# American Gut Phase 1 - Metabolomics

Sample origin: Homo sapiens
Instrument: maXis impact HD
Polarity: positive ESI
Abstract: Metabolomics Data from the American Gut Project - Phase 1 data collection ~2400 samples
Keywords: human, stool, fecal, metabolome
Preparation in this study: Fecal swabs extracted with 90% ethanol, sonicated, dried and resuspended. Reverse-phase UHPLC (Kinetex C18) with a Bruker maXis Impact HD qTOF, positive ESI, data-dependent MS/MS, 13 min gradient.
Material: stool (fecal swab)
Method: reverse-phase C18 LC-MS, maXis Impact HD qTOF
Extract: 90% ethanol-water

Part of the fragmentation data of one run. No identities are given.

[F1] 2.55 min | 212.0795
212.0798 100
194.0900 6
193.0085 7
190.0634 5
189.0407 6
183.0789 34
177.0476 8
163.0284 7
161.0647 24
126.0413 5
125.9880 6
117.0708 5
103.0395 8
97.9906 6

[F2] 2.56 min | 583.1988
583.2006 100
581.1849 9
580.2761 5
580.2043 4
558.0135 5
496.0049 6
487.0631 6
483.2658 13
481.2671 7
464.2585 6
463.2507 26
403.3011 5
248.0956 5
133.0851 5

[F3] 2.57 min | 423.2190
423.2179 91
421.1674 100
421.0933 7
391.1932 12
364.1611 5
363.1641 16
305.1563 4
260.1527 4
118.0863 5

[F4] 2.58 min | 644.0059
644.0032 100
642.2339 31
641.9978 29
641.2484 100
641.0197 32
640.3274 59
481.2638 35
457.9344 32
456.9953 33
447.4361 33
195.0642 32
171.1123 31
165.9471 27
113.0584 27

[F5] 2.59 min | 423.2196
423.2181 100
421.1675 38
420.8266 6
389.1910 6
381.0114 8
363.1628 8
351.1221 5
329.0817 5
255.1194 7
246.0192 7
241.0735 5
229.1158 8
188.0645 5
167.0117 5

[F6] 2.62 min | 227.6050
225.0630 11
207.0534 39
205.0908 100
196.0852 8
189.0410 19
183.0774 72
181.0383 16
163.0274 41
161.0644 55
148.0571 8
145.0147 22
139.0509 10
126.0433 10
89.0598 11

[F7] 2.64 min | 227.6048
225.0715 10
207.0526 41
206.0941 11
205.0906 100
196.0875 15
189.0419 22
183.0762 51
181.0365 10
163.0270 26
161.0639 43
148.0527 5
145.0175 18
139.0503 15
126.0441 5

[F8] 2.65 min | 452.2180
452.2182 100
395.2200 3
394.2138 9
393.2086 60

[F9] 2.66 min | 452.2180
452.2170 100
394.2097 10
393.2088 62

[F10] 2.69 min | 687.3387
687.3426 100
685.2650 15
684.3520 11
639.1551 3
527.2938 6
526.2988 7
525.2850 20
525.0667 4
504.7793 4
474.9665 3
474.2470 4
467.1879 3
283.0147 3
133.0842 3

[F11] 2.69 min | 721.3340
721.3346 100
717.8202 8
677.9604 8
636.3288 19
585.5057 8
525.2880 9
493.0762 8
493.0077 12
483.1816 9
437.2363 17
331.1695 22
318.8806 9
305.1726 8
125.1020 8

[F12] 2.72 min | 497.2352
497.2353 100
495.2405 94

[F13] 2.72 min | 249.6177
233.0685 25
227.1039 100
225.0650 6
218.0945 6
207.0513 36
205.0893 37
189.0428 27
183.0760 21
174.0728 12
163.0267 13
161.0641 37
152.0582 7
145.0150 10
139.0527 9

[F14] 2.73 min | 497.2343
497.2357 52
495.2401 100
437.2338 5

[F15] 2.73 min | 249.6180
233.0673 18
227.1036 100
225.0645 10
207.0517 34
205.0902 27
196.0849 17
189.0418 16
183.0763 34
181.0370 16
174.0720 11
163.0267 24
161.0644 33
145.0164 12
139.0511 11

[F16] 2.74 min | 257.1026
257.1035 100
249.0412 18
235.0932 31
233.0718 18
218.0993 20
205.0882 15
205.0145 27
204.0720 20
182.0590 40
178.9987 22
160.0437 62
148.0380 19
147.0357 58
146.0395 20

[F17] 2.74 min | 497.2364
497.2375 15
495.2408 100
437.2347 9

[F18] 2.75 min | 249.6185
233.0676 22
227.1033 100
208.0587 6
207.0549 26
205.0902 31
196.0836 7
189.0461 13
183.0745 25
181.0382 9
174.0706 10
163.0248 8
161.0631 26
145.0130 8
139.0507 11

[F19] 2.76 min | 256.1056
256.1059 100
251.0826 9
227.1044 15
207.1595 6
205.0902 11
196.0844 8
183.0787 15
181.0697 8
163.0252 10
161.0653 21
159.0373 7
147.0389 16
146.0349 10
126.0422 8

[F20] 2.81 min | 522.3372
522.3390 4
520.3328 94
505.3114 5
504.3085 24
503.3056 100
271.1302 8
265.1634 5
221.1374 7
177.1114 23
133.0852 53
89.0595 48

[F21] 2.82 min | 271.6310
251.0788 37
249.1165 100
233.0679 24
227.1031 34
218.0995 12
207.0526 47
205.0880 15
196.0871 13
189.0432 14
183.0768 14
174.0717 15
163.0257 17
161.0640 24
145.0167 16

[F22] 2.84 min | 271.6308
251.0782 49
249.1166 100
233.0678 31
227.1041 52
218.0971 10
207.0531 35
205.0907 25
189.0411 21
183.0758 20
181.0367 10
174.0747 10
163.0272 19
161.0635 24
152.0578 11

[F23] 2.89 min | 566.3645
566.3654 6
564.3591 100
548.3340 15
547.3325 70
177.1112 17
133.0851 38
89.0595 41

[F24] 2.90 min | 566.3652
566.3633 5
564.3585 100
548.3349 16
547.3318 64
293.1438 5
221.1371 5
177.1110 15
133.0854 35
89.0596 36

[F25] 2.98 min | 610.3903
610.3911 7
608.3853 100
592.3611 12
591.3589 47
177.1115 12
133.0853 31
89.0597 33

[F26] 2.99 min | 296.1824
221.1375 9
177.1104 22
155.0983 16
146.0930 9
133.0848 57
124.0806 14
107.0709 6
102.0673 13
89.0598 100
80.0550 18

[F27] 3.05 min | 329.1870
329.1824 13
283.1756 6
221.1384 7
210.1156 8
188.1019 28
177.1124 20
175.0950 4
166.0900 46
144.0761 45
134.0884 5
133.0844 50
89.0592 100

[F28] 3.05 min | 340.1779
340.1772 100
338.6733 1
338.1734 4
337.6700 2
329.6828 1
251.0771 1
183.0598 1
177.1128 1
166.0900 1
144.0764 1
134.0883 1
89.0589 2

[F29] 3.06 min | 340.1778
340.1779 100
338.6725 3
338.1730 5
337.7396 1
337.6761 1
317.1509 1
315.6573 1
207.0503 1
195.0680 1
177.1096 1
166.0880 2
156.0763 1
90.0622 1
89.0595 3

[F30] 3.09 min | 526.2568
526.2556 100
524.2683 48
523.2665 75
518.4719 18
515.7687 53
515.2700 69
510.2928 20
507.2791 21
481.2727 27
359.1855 24
349.1848 37
287.1450 22
261.1363 22
133.0837 26

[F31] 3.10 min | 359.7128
351.1999 40
337.1688 27
277.0926 24
251.0768 24
233.0691 17
210.1153 21
207.0528 19
188.1022 41
177.1118 36
166.0892 75
163.0275 14
144.0772 39
133.0861 68
89.0594 100

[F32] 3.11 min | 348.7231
340.2131 10
243.1488 6
221.1362 15
199.1253 9
188.1028 6
177.1117 44
166.0888 13
155.0977 22
144.0763 22
133.0852 82
124.0794 10
102.0671 10
89.0590 100
80.0544 10

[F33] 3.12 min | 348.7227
340.2076 19
243.1535 8
221.1365 16
199.1243 13
188.1030 10
177.1113 59
166.0889 19
155.0995 17
144.0771 18
133.0847 85
131.0685 9
124.0809 15
89.0594 100
80.0546 11

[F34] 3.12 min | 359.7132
351.2003 61
337.1698 27
277.0953 22
251.0783 31
233.0684 17
232.1279 17
210.1151 33
207.0509 17
188.1017 28
177.1129 22
166.0897 68
144.0768 55
133.0848 61
89.0592 100

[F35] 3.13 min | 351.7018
283.1730 8
239.1497 6
232.1270 7
221.1395 12
217.1065 7
210.1164 10
188.1037 34
178.1152 5
177.1102 33
166.0896 53
144.0756 66
133.0861 47
90.0626 5
89.0600 100

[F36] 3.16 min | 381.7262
373.7118 11
373.2131 35
359.1858 10
277.0963 12
254.1413 11
251.0790 12
232.1299 21
210.1160 18
188.1033 49
177.1113 25
166.0893 39
144.0762 34
133.0844 58
89.0594 100

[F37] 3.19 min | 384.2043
384.2043 100
382.1986 3
381.6970 8
373.2144 2
251.0827 1
232.1273 2
210.1126 3
188.1034 4
177.1116 3
166.0928 8
144.0757 2
133.0864 6
90.0633 3
89.0598 8

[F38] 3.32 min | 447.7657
439.7586 25
439.2515 82
428.2621 13
425.2255 18
276.1527 16
254.1407 26
232.1308 18
210.1142 24
188.1024 55
177.1118 40
166.0890 46
144.0757 14
133.0850 100
89.0598 94

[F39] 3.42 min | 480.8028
479.2468 36
232.1278 11
221.1379 31
210.1124 21
199.1246 17
188.1012 19
177.1106 53
166.0903 36
155.0983 21
144.0774 17
134.0892 11
133.0853 100
124.0799 10
89.0592 88

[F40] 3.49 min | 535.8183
535.8180 57
527.8071 29
527.3034 64
525.3315 22
524.8300 22
254.1439 27
232.1268 25
210.1170 25
188.0998 36
177.1115 76
166.0886 26
144.0780 23
133.0847 94
89.0595 100

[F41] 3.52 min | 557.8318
557.8326 100
549.8187 54
549.3153 84
547.3392 23
276.1495 24
254.1424 25
232.1324 24
221.1371 30
210.1143 25
188.1037 40
177.1110 65
144.0788 28
133.0862 95
89.0592 93

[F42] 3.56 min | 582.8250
582.8255 100
580.8480 7
580.3472 14
579.8478 19
579.3137 6
572.3423 4
571.8287 8
571.3302 17
232.1253 4
188.1032 6
177.1110 10
144.0781 7
133.0833 14
89.0588 19

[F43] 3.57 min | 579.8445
577.3707 16
571.8361 32
571.3345 61
569.3589 17
298.1673 17
254.1414 30
232.1293 35
210.1166 15
188.1048 27
177.1111 45
166.0899 25
144.0793 15
133.0857 100
89.0599 86

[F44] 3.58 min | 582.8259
582.8292 100
580.8434 12
580.3516 21
580.3105 10
579.8406 43
579.3182 10
571.3364 20
243.1533 13
221.1353 18
199.1238 19
177.1117 33
144.0769 24
133.0856 61
89.0600 55

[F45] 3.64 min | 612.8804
611.3326 48
468.2516 13
265.1670 14
254.1431 15
243.1421 16
232.1322 13
221.1395 29
210.1168 22
177.1109 42
166.0885 13
133.0845 100
103.0363 12
89.0593 57
80.0543 12

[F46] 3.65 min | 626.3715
624.3683 8
624.0325 19
623.8724 10
623.0308 100
615.3583 7
540.9995 7
243.1522 12
221.1377 18
199.1250 14
177.1114 27
146.0916 9
133.0849 57
124.0799 7
89.0600 46

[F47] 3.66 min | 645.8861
645.8884 100
643.9155 7
643.4073 25
637.8734 19
637.3784 26
635.3973 10
634.8924 16
221.1360 11
210.1095 8
188.1036 7
177.1111 27
144.0758 12
133.0853 25
89.0588 42

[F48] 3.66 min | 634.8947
633.3404 71
631.8660 10
626.3731 14
254.1438 11
243.1505 21
232.1303 12
221.1376 29
208.1401 12
188.1039 17
177.1103 39
166.0876 11
133.0843 100
89.0596 96
87.0458 13

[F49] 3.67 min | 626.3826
624.3701 4
624.0320 30
623.0326 100
622.0402 4
559.0198 5
541.0079 7
478.9927 5
265.1680 5
245.9355 7
221.1381 16
177.1108 15
155.1001 8
133.0849 29
89.0598 20

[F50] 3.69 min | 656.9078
656.9057 17
655.3479 77
653.3226 11
243.1503 16
221.1384 41
210.1138 11
199.1219 10
188.1072 11
178.1162 13
177.1111 44
144.0782 9
135.0950 11
133.0851 100
89.0593 73

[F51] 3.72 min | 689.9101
689.9150 100
687.9385 32
687.4323 44
681.8894 16
681.4015 34
679.4138 14
678.9310 13
325.1467 12
177.1134 15
166.0888 19
153.1858 12
144.0786 15
133.0849 76
89.0601 51

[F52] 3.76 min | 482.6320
437.2350 12
232.1292 16
221.1383 16
210.1145 19
188.0995 17
185.1167 16
177.1094 39
166.0879 17
155.0972 15
146.0926 25
144.0776 22
133.0850 90
102.0678 35
89.0598 100

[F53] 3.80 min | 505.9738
243.1537 10
221.1409 15
199.1243 29
177.1101 49
164.1033 9
155.0983 40
146.0932 19
134.0869 11
133.0853 67
124.0805 29
117.0941 7
102.0674 7
89.0593 100
80.0546 17

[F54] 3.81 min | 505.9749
221.1356 11
199.1246 23
178.1130 9
177.1122 55
168.1030 11
166.0875 10
155.0970 35
146.0941 13
134.0886 10
133.0847 100
124.0818 20
102.0673 23
89.0590 75
80.0550 20

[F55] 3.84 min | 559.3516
559.3527 14
557.6423 8
557.3121 12
542.3267 7
541.3229 18
523.3131 15
303.1775 9
259.1505 10
216.1291 10
215.1273 100
197.1174 6
133.0887 6
89.0590 7

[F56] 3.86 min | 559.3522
559.3475 12
557.3034 19
541.3232 22
523.3116 10
259.1528 12
243.1492 10
216.1304 16
215.1265 100
210.1181 10
188.1031 9
177.1105 14
166.0928 9
133.0851 43
89.0588 27

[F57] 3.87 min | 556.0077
243.1421 18
232.1289 19
221.1372 30
215.1260 100
199.1278 18
177.1103 49
166.0871 36
155.0961 25
144.0756 18
134.0884 21
133.0841 93
124.0796 23
89.0587 51
80.0545 18

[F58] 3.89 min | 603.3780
603.3813 18
586.3423 5
585.3479 12
567.3366 12
347.2048 6
303.1792 13
259.1531 14
216.1304 11
215.1268 100
197.1165 6
133.0844 7
89.0586 11

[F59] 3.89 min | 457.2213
457.2264 100
381.1475 12
367.1796 15
307.2016 15
261.1352 12
227.1051 16
213.1640 15
209.1314 17
179.0895 16
169.1001 21
140.0359 16
133.0887 12
131.0858 13
95.0494 18

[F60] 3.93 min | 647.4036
647.4027 19
630.3786 6
629.3749 11
612.3758 4
611.3627 7
347.2032 5
303.1800 20
259.1543 16
216.1311 9
215.1264 100
197.1152 5
133.0856 9
89.0598 6
